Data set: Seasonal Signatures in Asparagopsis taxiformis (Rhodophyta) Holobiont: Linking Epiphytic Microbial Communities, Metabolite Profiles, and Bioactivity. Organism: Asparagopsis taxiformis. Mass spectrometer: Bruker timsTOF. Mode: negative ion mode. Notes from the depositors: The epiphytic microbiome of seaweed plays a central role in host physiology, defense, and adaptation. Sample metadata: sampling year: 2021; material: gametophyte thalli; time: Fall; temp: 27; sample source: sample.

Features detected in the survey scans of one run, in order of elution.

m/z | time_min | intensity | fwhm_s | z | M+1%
411.169 | 9.09 | 1.5e3 | 24 | - | -
488.256 | 9.11 | 2.5e3 | 17 | - | -
119.035 | 9.11 | 2.5e3 | 10 | - | -
423.027 | 9.11 | 1.9e3 | 33 | - | -
264.161 | 9.13 | 1.9e3 | 6 | - | -
410.266 | 9.16 | 2.8e3 | 63 | - | -
141.017 | 9.16 | 1.5e3 | 13 | - | -
475.253 | 9.16 | 1.4e3 | 23 | - | -
496.282 | 9.18 | 2.0e3 | 25 | - | -
282.280 | 9.18 | 1.4e3 | 13 | - | -
332.293 | 9.18 | 1.2e3 | 20 | - | -
643.573 | 9.18 | 1.1e3 | 8 | - | -
611.543 | 9.21 | 3.0e3 | 8 | - | -
305.004 | 9.21 | 1.2e3 | 8 | - | -
640.299 | 9.23 | 2.8e3 | 33 | - | -
250.145 | 9.26 | 3.1e3 | 6 | - | -
476.275 | 9.26 | 2.6e3 | 28 | - | -
556.302 | 9.26 | 1.3e3 | 13 | - | -
456.271 | 9.29 | 2.3e3 | 31 | - | -
127.001 | 9.33 | 1.8e3 | 49 | - | -
678.277 | 9.33 | 1.8e3 | 23 | - | -
470.260 | 9.38 | 1.6e3 | 36 | - | -
668.317 | 9.40 | 1.7e3 | 28 | - | -
447.237 | 9.42 | 2.7e3 | 61 | - | -
244.828 | 9.45 | 1.6e3 | 22 | - | -
307.264 | 9.47 | 2.7e3 | 8 | - | -
435.260 | 9.49 | 1.1e3 | 10 | - | -
654.301 | 9.52 | 2.0e3 | 17 | - | -
581.433 | 9.52 | 1.7e3 | 31 | - | -
634.278 | 9.55 | 1.4e3 | 7 | - | -
468.250 | 9.58 | 2.1e3 | 9 | - | -
765.481 | 9.61 | 3.1e3 | 7 | - | -
297.280 | 9.61 | 2.8e3 | 9 | - | -
448.243 | 9.61 | 2.2e3 | 9 | - | -
529.462 | 9.67 | 3.0e3 | 129 | 1 | 35
734.308 | 9.67 | 2.4e3 | 8 | - | -
710.262 | 9.67 | 1.8e3 | 7 | - | -
593.470 | 9.67 | 1.2e3 | 12 | - | -
553.311 | 9.67 | 1.2e3 | 23 | - | -
563.248 | 9.70 | 1.6e3 | 56 | - | -
421.281 | 9.70 | 1.3e3 | 36 | - | -
723.498 | 9.73 | 1.2e3 | 17 | - | -
625.559 | 9.75 | 2.6e3 | 12 | - | -
435.297 | 9.75 | 2.0e3 | 74 | - | -
537.393 | 9.78 | 1.2e3 | 11 | - | -
481.302 | 9.83 | 2.1e3 | 125 | - | -
923.593 | 9.86 | 1.8e3 | 9 | - | -
236.106 | 9.86 | 1.3e3 | 26 | - | -
909.576 | 9.89 | 1.7e3 | 7 | - | -
701.543 | 9.89 | 1.3e3 | 22 | - | -
528.268 | 9.92 | 3.1e3 | 9 | - | -
305.003 | 9.92 | 3.0e3 | 14 | - | -
345.016 | 9.92 | 2.4e3 | 10 | - | -
638.271 | 9.92 | 2.3e3 | 7 | - | -
652.286 | 9.92 | 2.2e3 | 7 | - | -
304.265 | 9.92 | 2.1e3 | 7 | - | -
536.294 | 9.92 | 1.9e3 | 12 | - | -
703.299 | 9.92 | 1.1e3 | 7 | - | -
680.317 | 9.95 | 3.1e3 | 15 | - | -
489.199 | 9.95 | 2.8e3 | 7 | - | -
656.298 | 9.95 | 2.2e3 | 9 | - | -
999.625 | 9.98 | 2.2e3 | 7 | - | -
985.609 | 9.98 | 2.1e3 | 8 | - | -
530.465 | 9.98 | 1.2e3 | 15 | - | -
199.170 | 10.01 | 1.3e3 | 12 | - | -
661.439 | 10.03 | 1.2e3 | 15 | - | -
406.288 | 10.06 | 1.9e3 | 70 | - | -
465.307 | 10.09 | 2.3e3 | 68 | - | -
702.303 | 10.09 | 1.4e3 | 17 | - | -
285.126 | 10.12 | 3.1e3 | 33 | - | -
381.374 | 10.12 | 1.8e3 | 24 | - | -
474.286 | 10.12 | 1.1e3 | 20 | - | -
889.588 | 10.14 | 2.5e3 | 8 | - | -
239.061 | 10.14 | 1.7e3 | 8 | - | -
878.648 | 10.14 | 1.7e3 | 25 | - | -
888.677 | 10.17 | 2.1e3 | 30 | - | -
595.385 | 10.17 | 1.8e3 | 16 | - | -
469.287 | 10.17 | 1.2e3 | 32 | - | -
326.270 | 10.20 | 3.1e3 | 9 | - | -
442.265 | 10.20 | 2.1e3 | 57 | - | -
902.692 | 10.20 | 1.6e3 | 21 | - | -
842.672 | 10.20 | 1.6e3 | 26 | - | -
135.895 | 10.20 | 1.5e3 | 16 | - | -
556.269 | 10.20 | 1.4e3 | 13 | - | -
660.283 | 10.23 | 2.2e3 | 13 | - | -
477.359 | 10.23 | 2.1e3 | 7 | - | -
710.265 | 10.26 | 2.6e3 | 8 | - | -
648.248 | 10.26 | 1.9e3 | 7 | - | -
633.286 | 10.26 | 1.3e3 | 26 | - | -
853.486 | 10.39 | 2.8e3 | 9 | - | -
889.463 | 10.39 | 2.5e3 | 28 | - | -
851.488 | 10.39 | 2.4e3 | 30 | - | -
367.358 | 10.39 | 2.3e3 | 28 | - | -
897.494 | 10.39 | 2.1e3 | 26 | - | -
669.531 | 10.42 | 1.6e3 | 15 | - | -
297.243 | 10.42 | 1.1e3 | 19 | - | -
644.526 | 10.45 | 2.8e3 | 26 | - | -
244.828 | 10.45 | 1.9e3 | 22 | - | -
655.516 | 10.48 | 2.5e3 | 18 | - | -
485.457 | 10.48 | 2.5e3 | 28 | - | -
645.516 | 10.48 | 2.0e3 | 65 | - | -
496.282 | 10.48 | 2.0e3 | 11 | - | -
367.262 | 10.48 | 1.8e3 | 33 | - | -
809.541 | 10.48 | 1.7e3 | 15 | - | -
517.282 | 10.48 | 1.6e3 | 48 | - | -
556.306 | 10.48 | 1.4e3 | 7 | - | -
795.527 | 10.51 | 2.2e3 | 13 | - | -
476.276 | 10.51 | 2.1e3 | 13 | - | -
679.276 | 10.51 | 2.1e3 | 98 | - | -
471.442 | 10.51 | 1.8e3 | 24 | - | -
720.319 | 10.51 | 1.4e3 | 9 | - | -
819.311 | 10.54 | 2.2e3 | 24 | - | -
468.234 | 10.54 | 1.4e3 | 15 | - | -
899.492 | 10.57 | 1.8e3 | 15 | - | -
171.103 | 10.57 | 1.8e3 | 51 | - | -
735.481 | 10.60 | 2.7e3 | 9 | - | -
750.304 | 10.60 | 2.7e3 | 17 | - | -
421.149 | 10.60 | 1.9e3 | 121 | - | -
865.601 | 10.60 | 1.6e3 | 32 | - | -
951.582 | 10.63 | 2.3e3 | 9 | - | -
570.510 | 10.63 | 1.8e3 | 9 | - | -
737.470 | 10.66 | 3.0e3 | 53 | - | -
851.588 | 10.66 | 2.3e3 | 30 | - | -
363.185 | 10.66 | 1.9e3 | 84 | - | -
486.273 | 10.66 | 1.4e3 | 20 | - | -
531.373 | 10.69 | 1.5e3 | 47 | - | -
115.921 | 10.72 | 1.3e3 | 11 | - | -
420.153 | 10.72 | 1.2e3 | 20 | - | -
383.353 | 10.72 | 1.1e3 | 13 | - | -
548.424 | 10.76 | 2.8e3 | 79 | - | -
829.603 | 10.76 | 2.2e3 | 37 | 1 | 50
141.017 | 10.76 | 2.2e3 | 57 | - | -
425.364 | 10.76 | 1.5e3 | 9 | - | -
499.343 | 10.79 | 3.0e3 | 15 | - | -
599.369 | 10.79 | 1.8e3 | 27 | - | -
607.457 | 10.79 | 1.7e3 | 28 | - | -
684.293 | 10.82 | 2.6e3 | 30 | - | -
502.415 | 10.82 | 2.6e3 | 72 | - | -
843.621 | 10.82 | 1.7e3 | 28 | - | -
769.547 | 10.82 | 1.4e3 | 11 | - | -
171.139 | 10.82 | 1.4e3 | 40 | - | -
761.497 | 10.85 | 2.7e3 | 13 | - | -
595.453 | 10.85 | 2.2e3 | 47 | - | -
199.170 | 10.85 | 1.8e3 | 62 | - | -
736.529 | 10.85 | 1.7e3 | 55 | - | -
511.261 | 10.85 | 1.4e3 | 41 | - | -
779.572 | 10.85 | 1.4e3 | 33 | - | -
299.045 | 10.88 | 2.9e3 | 126 | - | -
292.892 | 10.88 | 2.7e3 | 9 | - | -
669.604 | 10.88 | 1.8e3 | 28 | - | -
717.535 | 10.88 | 1.8e3 | 11 | - | -
779.517 | 10.88 | 1.7e3 | 9 | - | -
773.633 | 10.88 | 1.7e3 | 35 | - | -
696.614 | 10.88 | 1.7e3 | 11 | - | -
527.447 | 10.88 | 1.6e3 | 26 | - | -
236.106 | 10.88 | 1.6e3 | 43 | - | -
297.244 | 10.88 | 1.4e3 | 23 | - | -
196.843 | 10.88 | 1.3e3 | 26 | - | -
433.263 | 10.88 | 1.3e3 | 42 | - | -
833.677 | 10.91 | 2.9e3 | 70 | - | -
741.577 | 10.91 | 2.7e3 | 15 | 1 | 55
525.272 | 10.91 | 2.6e3 | 11 | - | -
647.306 | 10.91 | 2.5e3 | 52 | - | -
657.334 | 10.91 | 2.4e3 | 46 | - | -
845.635 | 10.91 | 2.3e3 | 45 | 1 | 73
611.383 | 10.91 | 2.3e3 | 61 | 1 | 53
311.117 | 10.91 | 2.2e3 | 75 | - | -
979.464 | 10.91 | 2.1e3 | 34 | 1 | 63
325.185 | 10.91 | 1.7e3 | 25 | - | -
678.277 | 10.91 | 1.6e3 | 17 | - | -
718.536 | 10.91 | 1.6e3 | 13 | - | -
718.575 | 10.91 | 1.5e3 | 17 | - | -
671.298 | 10.91 | 1.5e3 | 13 | - | -
605.446 | 10.91 | 1.4e3 | 28 | - | -
993.481 | 10.91 | 1.4e3 | 8 | - | -
713.426 | 10.91 | 1.4e3 | 21 | - | -
723.497 | 10.94 | 3.2e3 | 39 | 1 | 47
537.392 | 10.94 | 3.1e3 | 54 | 1 | 39
765.555 | 10.94 | 2.8e3 | 22 | 1 | 58
721.499 | 10.94 | 2.8e3 | 33 | 1 | 53
443.141 | 10.94 | 2.5e3 | 65 | - | -
121.030 | 10.94 | 2.5e3 | 52 | - | -
555.310 | 10.94 | 2.2e3 | 86 | - | -
569.458 | 10.94 | 1.9e3 | 27 | - | -
696.549 | 10.94 | 1.9e3 | 19 | - | -
343.268 | 10.94 | 1.7e3 | 66 | - | -
591.430 | 10.94 | 1.7e3 | 53 | - | -
615.363 | 10.94 | 1.6e3 | 53 | - | -
738.473 | 10.94 | 1.6e3 | 40 | - | -
747.543 | 10.94 | 1.5e3 | 39 | - | -
631.288 | 10.94 | 1.3e3 | 28 | - | -
732.591 | 10.94 | 1.2e3 | 9 | - | -
515.281 | 10.98 | 3.0e3 | 53 | - | -
539.326 | 10.98 | 2.7e3 | 68 | 1 | 50
735.527 | 10.98 | 2.6e3 | 60 | - | -
717.610 | 10.98 | 2.4e3 | 63 | 1 | 60
731.437 | 10.98 | 2.4e3 | 53 | 1 | 58
585.360 | 10.98 | 2.4e3 | 88 | - | -
288.779 | 10.98 | 2.4e3 | 38 | - | -
561.438 | 10.98 | 2.2e3 | 65 | - | -
129.056 | 10.98 | 1.8e3 | 62 | - | -
487.269 | 10.98 | 1.7e3 | 59 | - | -
755.426 | 10.98 | 1.7e3 | 38 | - | -
553.312 | 10.98 | 1.7e3 | 57 | - | -
418.344 | 10.98 | 1.7e3 | 51 | - | -
601.354 | 10.98 | 1.5e3 | 15 | - | -
797.555 | 10.98 | 1.5e3 | 21 | - | -
749.543 | 10.98 | 1.4e3 | 23 | - | -
425.186 | 10.98 | 1.3e3 | 28 | - | -
753.547 | 10.98 | 1.3e3 | 11 | - | -
705.508 | 10.98 | 1.3e3 | 9 | - | -
633.288 | 10.98 | 1.3e3 | 9 | - | -
555.267 | 11.01 | 2.6e3 | 114 | 1 | 53
383.175 | 11.01 | 2.4e3 | 76 | - | -
174.077 | 11.01 | 2.3e3 | 21 | - | -
899.474 | 11.01 | 2.0e3 | 8 | - | -
365.219 | 11.01 | 1.8e3 | 47 | - | -
237.099 | 11.01 | 1.8e3 | 49 | - | -
717.572 | 11.01 | 1.8e3 | 49 | - | -
681.490 | 11.01 | 1.7e3 | 15 | - | -
253.093 | 11.01 | 1.6e3 | 48 | - | -
746.346 | 11.01 | 1.5e3 | 13 | - | -
595.541 | 11.01 | 1.5e3 | 9 | - | -
554.364 | 11.01 | 1.4e3 | 20 | - | -
311.169 | 11.01 | 1.2e3 | 20 | - | -
609.558 | 11.01 | 1.2e3 | 27 | - | -
466.034 | 11.04 | 3.1e3 | 8 | - | -
724.456 | 11.04 | 3.0e3 | 73 | 1 | 51
614.358 | 11.04 | 2.9e3 | 60 | - | -
411.169 | 11.04 | 2.1e3 | 117 | - | -
732.331 | 11.04 | 2.0e3 | 19 | - | -
893.473 | 11.04 | 1.9e3 | 8 | - | -
680.477 | 11.04 | 1.5e3 | 30 | - | -
669.411 | 11.04 | 1.3e3 | 9 | - | -
580.305 | 11.07 | 2.7e3 | 10 | - | -
963.446 | 11.07 | 2.6e3 | 18 | 1 | 50
660.288 | 11.07 | 1.9e3 | 8 | - | -
837.493 | 11.07 | 1.8e3 | 24 | - | -
977.461 | 11.07 | 1.5e3 | 16 | - | -
187.876 | 11.07 | 1.4e3 | 9 | - | -
425.364 | 11.10 | 2.9e3 | 14 | - | -
144.965 | 11.10 | 2.3e3 | 156 | - | -
115.921 | 11.10 | 1.6e3 | 18 | - | -
294.180 | 11.10 | 1.4e3 | 16 | - | -
424.424 | 11.10 | 1.3e3 | 30 | - | -
527.339 | 11.13 | 2.5e3 | 14 | - | -
975.386 | 11.13 | 1.8e3 | 10 | - | -
702.304 | 11.13 | 1.7e3 | 25 | - | -
265.148 | 11.13 | 1.3e3 | 29 | - | -
819.570 | 11.13 | 1.3e3 | 38 | - | -
973.386 | 11.15 | 2.9e3 | 11 | - | -
997.430 | 11.15 | 2.9e3 | 11 | 1 | 66
873.503 | 11.15 | 2.4e3 | 24 | 1 | 72
526.313 | 11.15 | 1.8e3 | 49 | - | -
461.363 | 11.15 | 1.8e3 | 18 | - | -
1012.559 | 11.15 | 1.7e3 | 16 | - | -
852.571 | 11.15 | 1.4e3 | 9 | - | -
185.061 | 11.18 | 2.7e3 | 6 | - | -
239.061 | 11.18 | 2.1e3 | 27 | - | -
883.479 | 11.21 | 1.6e3 | 14 | - | -
591.463 | 11.21 | 1.3e3 | 10 | - | -
818.565 | 11.23 | 2.5e3 | 18 | - | -
102.957 | 11.26 | 1.5e3 | 20 | - | -
352.205 | 11.28 | 1.3e3 | 14 | - | -
353.343 | 11.35 | 3.2e3 | 12 | - | -
556.301 | 11.38 | 3.0e3 | 9 | - | -
680.319 | 11.38 | 2.3e3 | 9 | - | -
666.303 | 11.38 | 2.0e3 | 8 | - | -
703.301 | 11.40 | 2.6e3 | 14 | - | -
405.037 | 11.40 | 2.4e3 | 12 | - | -
536.295 | 11.40 | 1.6e3 | 6 | - | -
305.004 | 11.42 | 2.1e3 | 8 | - | -
456.270 | 11.44 | 1.6e3 | 7 | - | -
726.623 | 11.48 | 1.2e3 | 4 | - | -
597.235 | 11.53 | 2.8e3 | 9 | - | -
563.255 | 11.53 | 1.3e3 | 4 | - | -
973.385 | 11.55 | 2.1e3 | 19 | - | -
975.384 | 11.55 | 1.4e3 | 13 | - | -
674.287 | 11.57 | 1.3e3 | 7 | - | -
174.841 | 11.61 | 1.2e3 | 14 | - | -
156.944 | 11.63 | 2.2e3 | 17 | - | -
234.921 | 11.65 | 2.2e3 | 20 | - | -
174.954 | 11.66 | 2.1e3 | 14 | - | -
290.904 | 11.66 | 1.9e3 | 12 | - | -
278.872 | 11.68 | 2.8e3 | 13 | - | -
300.875 | 11.68 | 2.4e3 | 10 | - | -
384.837 | 11.68 | 1.6e3 | 8 | - | -
174.888 | 11.68 | 1.3e3 | 10 | - | -
239.912 | 11.70 | 2.8e3 | 16 | - | -
380.848 | 11.70 | 1.9e3 | 10 | - | -
100.968 | 11.72 | 2.6e3 | 16 | - | -
374.860 | 11.72 | 2.6e3 | 14 | - | -
316.890 | 11.72 | 2.6e3 | 16 | - | -
135.895 | 11.72 | 2.4e3 | 21 | - | -
184.864 | 11.72 | 1.9e3 | 16 | - | -
382.841 | 11.72 | 1.7e3 | 9 | - | -
198.897 | 11.74 | 2.8e3 | 22 | - | -
256.923 | 11.74 | 1.4e3 | 11 | - | -
356.849 | 11.74 | 1.3e3 | 6 | - | -
303.037 | 11.74 | 1.3e3 | 6 | - | -
158.939 | 11.75 | 2.8e3 | 15 | - | -
354.856 | 11.75 | 2.0e3 | 27 | - | -
314.894 | 11.75 | 1.8e3 | 15 | - | -
525.212 | 11.75 | 1.6e3 | 7 | - | -
196.903 | 11.77 | 2.6e3 | 56 | - | -
277.875 | 11.77 | 2.3e3 | 13 | - | -
718.597 | 11.79 | 1.7e3 | 27 | - | -
274.880 | 11.81 | 2.2e3 | 14 | - | -
681.623 | 11.84 | 1.5e3 | 12 | - | -
119.947 | 11.87 | 1.6e3 | 14 | - | -
248.895 | 11.89 | 1.4e3 | 15 | - | -
180.927 | 11.91 | 2.3e3 | 28 | - | -
134.973 | 11.91 | 2.1e3 | 55 | - | -
368.837 | 11.93 | 1.1e3 | 10 | - | -
116.972 | 11.95 | 2.0e3 | 30 | - | -
394.853 | 11.95 | 1.4e3 | 21 | - | -
288.888 | 11.97 | 1.5e3 | 12 | - | -
120.949 | 11.97 | 1.4e3 | 10 | - | -
450.831 | 11.97 | 1.1e3 | 7 | - | -
238.871 | 12.02 | 1.9e3 | 15 | - | -
498.820 | 12.02 | 1.7e3 | 14 | - | -
159.894 | 12.02 | 1.4e3 | 15 | - | -
240.871 | 12.04 | 3.2e3 | 15 | - | -
244.906 | 12.04 | 2.5e3 | 49 | - | -
162.893 | 12.04 | 2.2e3 | 17 | - | -
138.911 | 12.04 | 1.9e3 | 51 | - | -
237.872 | 12.04 | 1.9e3 | 13 | - | -
160.893 | 12.04 | 1.7e3 | 14 | - | -
164.897 | 12.04 | 1.4e3 | 8 | - | -
368.885 | 12.06 | 1.8e3 | 32 | - | -
652.790 | 12.06 | 1.6e3 | 17 | - | -
115.921 | 12.06 | 1.6e3 | 14 | - | -
234.872 | 12.06 | 1.5e3 | 9 | - | -
204.913 | 12.08 | 2.9e3 | 51 | - | -
244.875 | 12.08 | 2.8e3 | 46 | - | -
226.830 | 12.08 | 2.0e3 | 25 | - | -
580.813 | 12.08 | 2.0e3 | 27 | - | -
284.868 | 12.08 | 2.0e3 | 39 | - | -
534.819 | 12.08 | 1.7e3 | 19 | - | -
322.898 | 12.08 | 1.6e3 | 11 | - | -
556.797 | 12.08 | 1.3e3 | 16 | - | -
930.690 | 12.11 | 2.2e3 | 22 | - | -
350.840 | 12.11 | 2.0e3 | 34 | - | -
256.927 | 12.11 | 1.3e3 | 16 | - | -
156.895 | 12.11 | 1.2e3 | 10 | - | -
640.783 | 12.13 | 2.8e3 | 22 | - | -
178.903 | 12.13 | 2.0e3 | 42 | - | -
482.871 | 12.13 | 1.9e3 | 21 | - | -
646.787 | 12.13 | 1.9e3 | 18 | - | -
216.934 | 12.13 | 1.6e3 | 12 | - | -
362.891 | 12.13 | 1.6e3 | 14 | - | -
734.735 | 12.13 | 1.3e3 | 14 | - | -
355.874 | 12.14 | 2.2e3 | 28 | - | -
381.877 | 12.14 | 1.8e3 | 17 | - | -
587.799 | 12.14 | 1.8e3 | 20 | - | -
738.758 | 12.14 | 1.6e3 | 12 | - | -
468.852 | 12.14 | 1.5e3 | 12 | - | -
852.715 | 12.14 | 1.4e3 | 7 | - | -
726.748 | 12.14 | 1.3e3 | 12 | - | -
559.816 | 12.16 | 2.7e3 | 20 | - | -
428.859 | 12.16 | 2.4e3 | 21 | - | -
685.776 | 12.16 | 2.1e3 | 19 | - | -
192.911 | 12.16 | 1.8e3 | 39 | - | -
204.971 | 12.16 | 1.7e3 | 34 | - | -
840.699 | 12.16 | 1.7e3 | 20 | - | -
390.832 | 12.16 | 1.6e3 | 25 | - | -
184.968 | 12.16 | 1.6e3 | 25 | - | -
679.774 | 12.16 | 1.3e3 | 11 | - | -
567.802 | 12.16 | 1.1e3 | 12 | - | -
665.780 | 12.18 | 3.1e3 | 19 | - | -
246.943 | 12.18 | 1.9e3 | 35 | - | -
746.747 | 12.18 | 1.6e3 | 14 | - | -
428.837 | 12.18 | 1.6e3 | 21 | - | -
673.767 | 12.18 | 1.5e3 | 15 | - | -
758.752 | 12.18 | 1.4e3 | 14 | - | -
626.792 | 12.18 | 1.4e3 | 13 | - | -
142.996 | 12.20 | 1.8e3 | 29 | - | -
693.764 | 12.20 | 1.4e3 | 14 | - | -
395.851 | 12.20 | 1.3e3 | 9 | - | -
408.856 | 12.21 | 2.8e3 | 25 | - | -
416.899 | 12.21 | 2.7e3 | 32 | - | -
540.822 | 12.21 | 2.2e3 | 28 | - | -
562.800 | 12.21 | 2.0e3 | 34 | - | -
361.884 | 12.21 | 1.7e3 | 12 | - | -
373.885 | 12.21 | 1.7e3 | 27 | - | -
593.808 | 12.21 | 1.4e3 | 12 | - | -
573.811 | 12.21 | 1.3e3 | 9 | - | -
417.862 | 12.23 | 2.8e3 | 28 | - | -
522.807 | 12.23 | 2.6e3 | 26 | - | -
449.844 | 12.23 | 1.9e3 | 20 | - | -
620.785 | 12.23 | 1.7e3 | 17 | - | -
771.743 | 12.23 | 1.4e3 | 7 | - | -
668.766 | 12.23 | 1.3e3 | 14 | - | -
425.849 | 12.23 | 1.2e3 | 15 | - | -
661.774 | 12.23 | 1.2e3 | 6 | - | -
434.856 | 12.25 | 3.1e3 | 34 | - | -
178.963 | 12.25 | 1.9e3 | 31 | - | -
628.771 | 12.25 | 1.8e3 | 26 | - | -
474.848 | 12.25 | 1.6e3 | 31 | - | -
160.950 | 12.25 | 1.4e3 | 22 | - | -
